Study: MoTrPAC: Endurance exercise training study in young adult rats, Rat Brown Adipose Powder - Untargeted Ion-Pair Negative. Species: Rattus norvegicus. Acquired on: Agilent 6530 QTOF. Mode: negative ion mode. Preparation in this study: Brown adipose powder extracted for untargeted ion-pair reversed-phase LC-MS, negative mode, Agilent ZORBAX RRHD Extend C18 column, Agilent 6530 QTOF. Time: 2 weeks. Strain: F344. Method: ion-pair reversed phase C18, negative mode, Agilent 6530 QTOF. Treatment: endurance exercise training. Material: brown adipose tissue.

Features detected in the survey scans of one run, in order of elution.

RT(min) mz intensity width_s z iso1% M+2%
7.90 486.967 6.3e3 8 1 21 -
7.90 438.972 5.5e3 8 1 20 47
7.90 1009.048 4.8e3 6 1 32 17
7.90 449.058 4.3e3 5 - - -
7.90 1163.079 4.2e3 4 1 37 -
7.90 691.029 4.1e3 6 - - -
7.90 481.017 3.7e3 8 - - -
7.90 280.023 3.7e3 6 - - -
7.90 1100.042 3.5e3 6 1 38 -
7.90 524.981 3.2e3 8 - - -
7.90 441.946 3.2e3 7 - - -
7.90 1031.028 3.2e3 6 1 42 -
7.90 511.036 3.2e3 6 - - -
7.90 509.016 3.1e3 6 - - -
7.90 1185.056 3.0e3 5 1 53 -
7.90 767.023 2.7e3 7 - - -
7.90 483.991 2.6e3 7 - - -
7.90 211.002 2.6e3 6 - - -
7.90 527.960 2.6e3 8 - - -
7.90 768.970 2.4e3 5 - - -
7.90 424.967 2.4e3 8 - - -
7.90 745.032 2.3e3 6 - - -
7.90 511.992 2.3e3 8 - - -
7.90 520.973 2.3e3 6 - - -
7.91 754.024 1.0e4 6 1 28 9
7.91 492.984 9.1e3 9 1 13 -
7.91 429.989 9.0e3 8 - - -
7.91 503.000 6.1e3 8 1 24 -
7.91 748.008 5.4e3 6 1 26 -
7.91 78.960 4.8e3 12 - - -
7.91 302.004 4.3e3 6 - - -
7.91 505.976 4.3e3 7 - - -
7.91 832.984 3.1e3 6 - - -
7.91 1094.024 2.7e3 5 - - -
7.91 769.990 2.7e3 7 - - -
7.91 789.003 2.1e3 5 - - -
7.95 983.994 4.3e3 14 - - -
7.95 508.951 2.7e3 7 - - -
7.96 225.927 2.5e3 4 - - -
8.01 216.988 9.0e3 5 - - -
8.01 234.960 4.2e3 5 - - -
8.01 801.990 3.2e3 5 1 29 -
8.01 450.994 2.6e3 5 - - -
8.01 434.041 2.4e3 5 - - -
8.01 1056.039 2.3e3 5 - - -
8.01 376.091 2.1e3 4 - - -
8.03 1043.059 9.5e3 5 1 49 -
8.03 446.934 7.3e3 5 - - -
8.03 1102.029 6.7e3 5 1 50 -
8.03 1065.042 5.6e3 5 - - -
8.03 444.981 4.8e3 8 - - -
8.03 447.950 3.8e3 5 - - -
8.03 516.997 3.3e3 10 - - -
8.03 795.974 2.7e3 5 - - -
8.03 1087.021 2.1e3 5 - - -
8.05 1088.088 1.0e4 4 1 44 19
8.05 979.947 9.7e3 5 1 36 11
8.05 816.999 8.3e3 5 - - -
8.05 368.996 7.8e3 5 1 15 -
8.05 1117.039 7.4e3 5 1 51 26
8.05 1110.069 5.7e3 5 - - -
8.05 214.166 5.5e3 5 1 13 -
8.05 810.983 5.0e3 5 1 35 -
8.05 832.008 4.6e3 5 - - -
8.05 461.943 4.0e3 5 - - -
8.05 459.988 3.6e3 5 - - -
8.05 1111.054 3.5e3 4 - - -
8.05 1132.050 2.8e3 5 - - -
8.05 825.991 2.5e3 5 - - -
8.05 902.556 2.2e3 4 - - -
8.05 901.979 2.1e3 5 - - -
8.05 1133.031 2.1e3 5 1 61 -
8.06 516.959 2.6e3 8 - - -
8.06 510.944 2.5e3 7 - - -
8.06 161.902 2.3e3 5 - - -
8.11 532.007 2.4e3 16 - - -
8.11 408.007 2.2e3 10 - - -
8.13 141.017 4.5e3 25 - - -
8.18 161.914 4.1e3 16 - - -
8.18 234.976 3.3e3 25 - - -
8.23 381.009 3.7e3 24 - - -
8.25 299.006 5.4e3 25 - - -
8.26 143.992 5.0e3 24 - - -
8.26 222.953 4.4e3 23 - - -
8.26 383.984 2.8e3 24 - - -
8.26 374.993 2.1e3 16 - - -
8.28 231.944 2.2e3 19 - - -
8.30 219.978 6.0e3 25 - - -
8.30 243.899 2.8e3 24 - - -
8.35 116.929 3.1e3 34 - - -
8.38 434.073 3.4e3 6 1 24 -
8.39 326.194 2.2e3 24 - - -
8.39 354.135 2.2e3 6 - - -
8.44 335.065 6.4e3 5 - - -
8.44 225.927 5.7e3 23 - - -
8.44 301.980 3.1e3 24 - - -
8.44 358.198 2.8e3 13 - - -
8.46 217.003 9.7e3 25 - - -
8.48 321.049 2.2e3 5 - - -
8.49 600.989 5.3e3 4 - - -
